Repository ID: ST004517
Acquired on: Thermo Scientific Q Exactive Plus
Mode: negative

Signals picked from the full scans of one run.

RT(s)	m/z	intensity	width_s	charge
914	116.9208	4.2e5	3	-
914	463.3429	5.8e5	3	1
914	417.3371	1.4e5	3	1
914	529.3051	1.1e5	3	1
914	355.3218	9.9e4	4	1
914	485.3249	9.3e4	3	1
914	475.3277	8.9e4	3	1
915	325.1843	1.0e6	4	1
915	101.9337	3.3e5	16	1
915	293.1794	2.4e5	4	1
915	98.9392	1.4e5	6	-
915	187.9419	1.2e5	4	-
915	311.1688	1.2e5	3	1
915	573.3314	1.1e5	4	1
915	377.2728	8.5e4	4	-
916	116.9285	8.2e5	3	-
916	231.9317	5.7e5	4	-
916	116.9209	4.8e5	6	1
916	355.1583	4.7e5	4	1
916	255.2330	3.9e5	3	-
916	481.1571	3.4e5	3	1
916	99.9258	2.9e5	17	1
916	339.1999	2.4e5	3	1
916	107.0363	2.4e5	3	-
916	145.9237	2.3e5	16	1
916	113.9262	2.1e5	16	-
916	265.1480	2.0e5	4	1
916	327.2905	1.5e5	3	1
916	131.0363	1.3e5	3	-
916	616.5157	1.2e5	4	1
916	128.0353	1.1e5	4	-
916	388.2528	1.0e5	4	-
916	433.3451	9.8e4	3	1
916	90.0097	7.9e4	2	-
916	142.9290	9.5e4	16	-
917	132.8679	8.9e4	7	-
917	462.3715	1.4e5	3	1
918	169.0255	5.7e5	18	-
918	107.0363	1.2e5	2	-
918	83.0251	8.2e4	2	-
919	124.0016	3.4e5	3	1
919	101.9809	2.2e5	3	-
919	191.0076	1.5e5	3	1
919	84.9907	2.7e5	4	-
919	146.9660	1.5e5	3	-
919	196.0364	2.2e5	4	1
921	325.1843	3.3e5	4	1
921	339.1999	1.8e5	3	1
921	327.2542	1.6e5	3	1
921	265.1480	1.6e5	4	1
921	293.1794	1.4e5	4	1
921	388.2528	1.2e5	4	1
921	563.5045	1.2e5	2	1
922	116.9285	5.0e5	3	-
922	116.9209	3.8e5	4	-
922	381.1739	2.5e5	4	1
922	107.0363	1.4e5	4	-
922	355.3219	1.2e5	3	1
922	145.0520	1.1e5	3	-
922	131.0363	1.1e5	3	-
922	527.3355	1.0e5	3	1
923	106.0410	8.6e5	3	1
924	84.9907	1.8e5	3	-
924	124.0016	1.3e5	2	-
926	653.3014	2.4e5	7	1
926	483.3152	1.2e5	3	1
926	307.1951	1.1e5	3	1
926	134.8947	1.1e5	5	-
926	116.9285	4.6e5	4	-
926	116.9209	3.9e5	4	-
926	710.5365	2.5e5	8	1
926	573.4526	2.2e5	8	1
926	541.3208	1.7e5	3	1
926	462.2686	9.6e4	3	1
927	169.0256	7.8e5	5	-
927	106.0411	7.5e5	3	-
927	337.2056	2.4e5	5	1
927	90.0098	1.0e5	2	-
927	183.9344	3.9e5	13	1
927	393.2779	1.1e5	2	-
927	117.0193	9.1e4	31	-
929	124.0016	2.1e5	3	-
931	795.5758	9.1e4	5	1
932	106.0411	8.0e5	1	-
932	144.9234	6.8e5	3	-
932	169.0255	4.9e5	6	-
932	99.9258	1.6e5	6	-
933	124.0016	2.6e5	4	-
933	84.9907	1.3e5	6	-
933	106.0410	4.6e5	2	-
937	106.0411	6.8e5	2	-
937	84.9907	1.3e5	6	-
938	653.5111	1.0e5	3	1
939	100.9336	1.0e6	11	-
939	457.2264	1.5e5	3	1
939	99.9258	1.2e5	8	-
939	144.9235	8.1e5	13	-
944	124.0016	3.2e5	2	-
945	89.0244	8.1e4	25	-
946	124.0015	3.2e5	2	-
